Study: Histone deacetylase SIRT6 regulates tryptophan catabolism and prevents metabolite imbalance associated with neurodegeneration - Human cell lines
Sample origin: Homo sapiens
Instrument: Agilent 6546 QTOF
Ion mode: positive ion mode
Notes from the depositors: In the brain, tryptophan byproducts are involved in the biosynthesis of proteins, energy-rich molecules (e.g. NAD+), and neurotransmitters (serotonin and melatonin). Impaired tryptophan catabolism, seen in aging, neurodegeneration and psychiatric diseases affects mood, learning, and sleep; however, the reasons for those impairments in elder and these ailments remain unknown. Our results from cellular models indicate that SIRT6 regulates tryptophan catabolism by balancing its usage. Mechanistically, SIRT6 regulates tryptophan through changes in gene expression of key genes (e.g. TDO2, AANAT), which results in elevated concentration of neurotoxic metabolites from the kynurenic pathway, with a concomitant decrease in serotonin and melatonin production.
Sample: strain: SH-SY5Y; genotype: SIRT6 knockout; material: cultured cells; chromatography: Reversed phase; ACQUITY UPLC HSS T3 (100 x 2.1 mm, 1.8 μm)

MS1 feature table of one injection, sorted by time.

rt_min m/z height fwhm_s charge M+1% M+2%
6.44 624.260 1.6e4 6 2 98 -
6.44 651.222 1.6e4 8 - - -
6.46 146.060 1.3e5 8 1 12 -
6.46 465.179 8.8e4 5 1 25 -
6.46 435.259 5.6e4 5 - - -
6.46 390.186 5.2e4 8 1 24 -
6.46 667.195 5.0e4 8 1 40 31
6.46 204.089 4.0e4 9 2 22 -
6.46 157.076 3.7e4 9 - - -
6.46 143.073 3.6e4 8 - - -
6.46 118.065 3.6e4 8 - - -
6.46 632.249 3.3e4 6 2 75 -
6.46 810.132 3.3e4 19 1 31 -
6.46 160.075 3.3e4 10 - - -
6.46 868.137 2.6e4 53 1 30 -
6.46 364.186 2.3e4 6 - - -
6.46 237.086 2.2e4 9 - - -
6.46 203.081 2.0e4 8 - - -
6.46 305.021 1.8e4 8 - - -
6.46 205.488 1.6e4 8 - - -
6.48 631.307 7.2e4 5 1 29 -
6.48 400.185 4.4e4 5 - - -
6.48 398.170 3.6e4 5 - - -
6.48 205.372 2.5e4 9 - - -
6.48 205.391 2.5e4 9 - - -
6.48 912.163 2.1e4 23 1 41 -
6.48 788.170 2.0e4 8 1 32 -
6.50 228.082 9.2e4 11 1 11 -
6.50 698.386 5.3e4 9 1 37 -
6.50 449.199 3.1e4 8 - - -
6.50 499.250 2.4e4 6 - - -
6.50 160.133 2.0e4 5 - - -
6.50 472.239 2.0e4 21 1 28 -
6.50 182.115 1.6e4 5 - - -
6.53 369.212 1.4e5 11 1 21 -
6.53 283.126 1.1e5 6 1 16 -
6.53 340.162 6.5e4 6 1 23 -
6.53 453.150 3.2e4 11 - - -
6.53 405.202 2.3e4 6 2 43 -
6.53 878.086 2.3e4 5 - - -
6.53 245.051 1.6e4 10 - - -
6.55 246.127 9.9e4 6 1 17 -
6.55 115.087 9.6e4 6 - - -
6.55 245.185 5.9e4 9 1 14 -
6.55 96.081 5.3e4 6 - - -
6.55 327.099 4.4e4 5 - - -
6.55 424.211 4.3e4 5 - - -
6.55 255.042 3.5e4 6 - - -
6.55 153.578 3.2e4 6 - - -
6.55 311.127 2.5e4 5 - - -
6.55 295.150 2.2e4 5 - - -
6.55 223.092 2.1e4 6 - - -
6.55 363.624 2.0e4 6 - - -
6.55 79.054 2.0e4 5 - - -
6.55 239.070 2.0e4 6 - - -
6.55 317.144 2.0e4 5 - - -
6.55 114.297 1.8e4 6 - - -
6.55 486.291 1.6e4 9 - - -
6.55 114.326 1.6e4 5 - - -
6.57 204.060 1.1e5 6 1 9 -
6.57 194.032 9.7e4 5 - - -
6.57 90.976 8.9e4 11 - - -
6.57 510.193 6.8e4 5 2 48 -
6.57 80.948 5.8e4 6 - - -
6.57 117.549 5.0e4 8 - - -
6.57 125.535 3.0e4 8 - - -
6.57 196.029 2.9e4 5 - - -
6.57 82.945 1.9e4 6 - - -
6.57 109.560 1.9e4 8 - - -
6.57 97.036 1.8e4 8 - - -
6.57 174.123 1.7e4 10 - - -
6.59 102.091 9.8e4 6 - - -
6.59 340.464 8.6e4 6 3 52 -
6.59 380.112 3.3e4 5 - - -
6.59 231.120 3.1e4 5 - - -
6.59 474.237 2.9e4 6 - - -
6.59 498.268 2.6e4 5 - - -
6.59 498.017 2.2e4 5 - - -
6.59 663.687 2.0e4 5 3 91 -
6.59 303.094 1.9e4 6 - - -
6.59 551.965 1.8e4 11 - - -
6.59 203.139 1.7e4 9 - - -
6.59 592.299 1.7e4 10 2 77 -
6.61 293.113 1.2e5 5 1 22 -
6.61 315.094 6.4e4 5 - - -
6.61 530.244 4.2e4 6 - - -
6.61 497.202 4.1e4 5 - - -
6.61 593.266 2.6e4 5 - - -
6.61 406.218 2.3e4 8 2 42 -
6.61 395.202 2.0e4 10 - - -
6.61 349.696 1.7e4 14 2 59 -
6.63 295.165 7.8e4 6 - - -
6.63 263.142 3.9e4 5 - - -
6.63 502.250 3.7e4 5 - - -
6.63 573.288 3.4e4 9 - - -
6.63 343.197 2.9e4 8 - - -
6.63 425.200 2.8e4 5 - - -
6.63 417.244 2.4e4 5 - - -
6.63 403.217 1.7e4 6 - - -
6.63 434.572 1.6e4 21 - - -
